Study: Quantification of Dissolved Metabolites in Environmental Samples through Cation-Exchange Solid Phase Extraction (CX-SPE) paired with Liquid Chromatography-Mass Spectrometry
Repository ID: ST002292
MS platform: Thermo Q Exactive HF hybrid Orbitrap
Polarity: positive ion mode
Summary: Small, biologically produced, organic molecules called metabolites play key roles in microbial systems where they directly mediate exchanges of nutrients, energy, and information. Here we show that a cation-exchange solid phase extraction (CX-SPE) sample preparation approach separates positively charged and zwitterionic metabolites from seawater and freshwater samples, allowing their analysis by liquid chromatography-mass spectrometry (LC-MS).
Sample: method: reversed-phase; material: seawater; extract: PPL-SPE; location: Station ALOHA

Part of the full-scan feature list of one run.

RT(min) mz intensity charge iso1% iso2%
0.88 316.053 1.1e5 - - -
0.88 228.105 9.9e4 - - -
0.88 181.053 8.1e4 - - -
0.88 298.042 6.7e4 - - -
0.88 113.096 6.4e4 - - -
0.88 293.171 6.3e4 - - -
0.89 217.089 5.0e5 - - -
0.89 99.056 4.5e5 - - -
0.89 563.917 3.3e5 1 22 -
0.89 159.011 1.3e5 - - -
0.89 162.007 1.2e5 - - -
0.89 157.086 8.6e4 - - -
0.89 184.170 6.5e4 - - -
0.89 102.971 4.7e5 - - -
0.89 146.093 2.8e5 - - -
0.89 168.096 1.7e5 - - -
0.89 120.981 1.7e5 - - -
0.89 165.046 1.7e5 - - -
0.89 545.906 1.6e5 - - -
0.89 134.987 1.5e5 - - -
0.89 167.093 1.4e5 - - -
0.89 180.087 1.4e5 - - -
0.89 588.928 1.3e5 - - -
0.89 235.165 1.3e5 - - -
0.89 90.948 1.2e5 - - -
0.89 223.064 1.1e5 - - -
0.89 213.278 9.4e4 - - -
0.89 214.906 9.2e4 - - -
0.90 134.118 3.1e5 - - -
0.90 97.084 1.7e5 - - -
0.90 189.073 1.4e5 - - -
0.90 140.082 1.2e5 - - -
0.90 125.079 4.4e5 - - -
0.90 143.118 3.9e5 - - -
0.90 506.140 3.7e5 - - -
0.90 203.139 3.1e5 - - -
0.90 288.156 2.9e5 - - -
0.90 205.090 2.6e5 - - -
0.90 324.166 2.3e5 - - -
0.90 294.155 2.2e5 - - -
0.90 112.051 1.8e5 - - -
0.90 160.133 1.3e5 - - -
0.91 231.134 4.8e5 - - -
0.91 152.071 4.4e5 - - -
0.91 123.048 4.1e5 - - -
0.91 124.040 4.0e5 - - -
0.91 196.097 3.9e5 - - -
0.91 130.123 3.8e5 - - -
0.91 264.145 3.7e5 - - -
0.91 150.091 3.6e5 - - -
0.91 156.102 3.5e5 - - -
0.91 154.123 3.1e5 - - -
0.91 187.108 3.1e5 - - -
0.91 224.092 2.9e5 - - -
0.91 247.129 2.9e5 - - -
0.91 168.102 2.8e5 - - -
0.91 165.102 2.8e5 - - -
0.91 114.086 2.7e5 - - -
0.91 216.134 2.6e5 - - -
0.91 170.118 2.6e5 - - -
0.91 277.140 2.5e5 - - -
0.91 151.087 2.5e5 - - -
0.91 232.118 2.4e5 - - -
0.91 97.029 2.2e5 - - -
0.91 335.145 2.2e5 - - -
0.91 284.124 2.2e5 - - -
0.91 238.108 2.2e5 - - -
0.91 226.119 2.1e5 - - -
0.91 186.113 2.1e5 - - -
0.91 245.150 2.0e5 - - -
0.91 308.134 2.0e5 - - -
0.91 304.140 2.0e5 - - -
0.91 280.139 2.0e5 - - -
0.91 244.129 1.9e5 - - -
0.91 195.113 1.9e5 - - -
0.91 158.118 1.9e5 - - -
0.91 289.140 1.9e5 - - -
0.91 301.140 1.8e5 - - -
0.91 185.129 1.8e5 - - -
0.91 285.145 1.7e5 - - -
0.91 314.135 1.7e5 - - -
0.91 318.166 1.7e5 - - -
0.91 230.114 1.7e5 - - -
0.91 176.128 1.7e5 - - -
0.91 352.197 1.7e5 - - -
0.91 211.072 1.6e5 - - -
0.91 234.097 1.6e5 - - -
0.91 126.055 1.6e5 - - -
0.91 127.039 1.6e5 - - -
0.91 208.118 1.6e5 - - -
0.91 165.055 1.6e5 - - -
0.91 292.139 1.6e5 - - -
0.91 336.166 1.5e5 - - -
0.91 328.115 1.5e5 - - -
0.91 291.155 1.5e5 - - -
0.91 159.065 1.5e5 - - -
0.91 210.076 1.5e5 - - -
0.91 105.037 1.5e5 - - -
0.91 167.070 1.5e5 - - -
0.91 316.151 1.4e5 - - -
